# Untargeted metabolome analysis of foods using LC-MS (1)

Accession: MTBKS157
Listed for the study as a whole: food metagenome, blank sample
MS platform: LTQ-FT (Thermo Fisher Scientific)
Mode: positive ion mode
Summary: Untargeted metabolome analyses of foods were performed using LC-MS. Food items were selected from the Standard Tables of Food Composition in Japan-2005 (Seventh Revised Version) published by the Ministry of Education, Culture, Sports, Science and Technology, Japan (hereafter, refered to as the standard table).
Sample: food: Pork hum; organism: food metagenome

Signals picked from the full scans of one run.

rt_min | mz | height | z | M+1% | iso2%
39.49 | 507.957 | 6.5e4 | 3 | 89 | -
39.49 | 735.643 | 6.2e4 | 2 | 67 | -
39.49 | 835.907 | 5.5e4 | - | - | -
39.49 | 1038.851 | 5.3e4 | - | - | -
39.52 | 742.067 | 6.4e4 | 3 | 92 | -
39.52 | 691.093 | 5.9e4 | - | - | -
39.52 | 742.235 | 5.8e4 | - | - | -
39.52 | 972.476 | 5.7e4 | - | - | -
39.55 | 938.409 | 1.3e5 | 2 | 82 | -
39.55 | 917.414 | 6.8e4 | 2 | 96 | -
39.55 | 972.337 | 5.6e4 | - | - | -
39.55 | 871.448 | 5.5e4 | 2 | 102 | -
39.58 | 1103.515 | 1.5e5 | 2 | 80 | -
39.58 | 921.972 | 7.6e4 | 2 | 90 | -
39.58 | 736.011 | 6.2e4 | 3 | 157 | -
39.58 | 996.059 | 5.6e4 | 1 | 69 | -
39.58 | 873.471 | 5.1e4 | 2 | 92 | -
39.61 | 1057.858 | 5.7e4 | - | - | -
39.61 | 643.015 | 5.4e4 | 3 | 88 | -
39.64 | 771.821 | 6.8e4 | 1 | 30 | -
39.64 | 787.258 | 6.7e4 | 3 | 126 | -
39.64 | 696.338 | 6.7e4 | 3 | 75 | -
39.67 | 1044.005 | 8.2e4 | 2 | 64 | -
39.67 | 638.751 | 7.8e4 | - | - | -
39.67 | 697.389 | 6.4e4 | - | - | -
39.70 | 615.680 | 1.3e5 | 3 | 127 | -
39.70 | 638.951 | 1.0e5 | - | - | -
39.70 | 775.581 | 8.8e4 | - | - | -
39.70 | 775.413 | 7.5e4 | 3 | 105 | -
39.70 | 638.549 | 6.8e4 | - | - | -
39.70 | 930.495 | 5.6e4 | - | - | -
39.70 | 787.426 | 5.6e4 | - | - | -
39.73 | 647.336 | 7.8e4 | - | - | -
39.73 | 743.715 | 6.1e4 | 3 | 149 | -
39.73 | 814.432 | 5.0e4 | 2 | 87 | -
39.76 | 947.227 | 1.6e5 | - | - | -
39.76 | 946.976 | 1.3e5 | 2 | 89 | -
39.76 | 529.781 | 1.2e5 | - | - | -
39.76 | 568.639 | 9.2e4 | 3 | 105 | -
39.76 | 946.724 | 8.0e4 | 1 | 60 | -
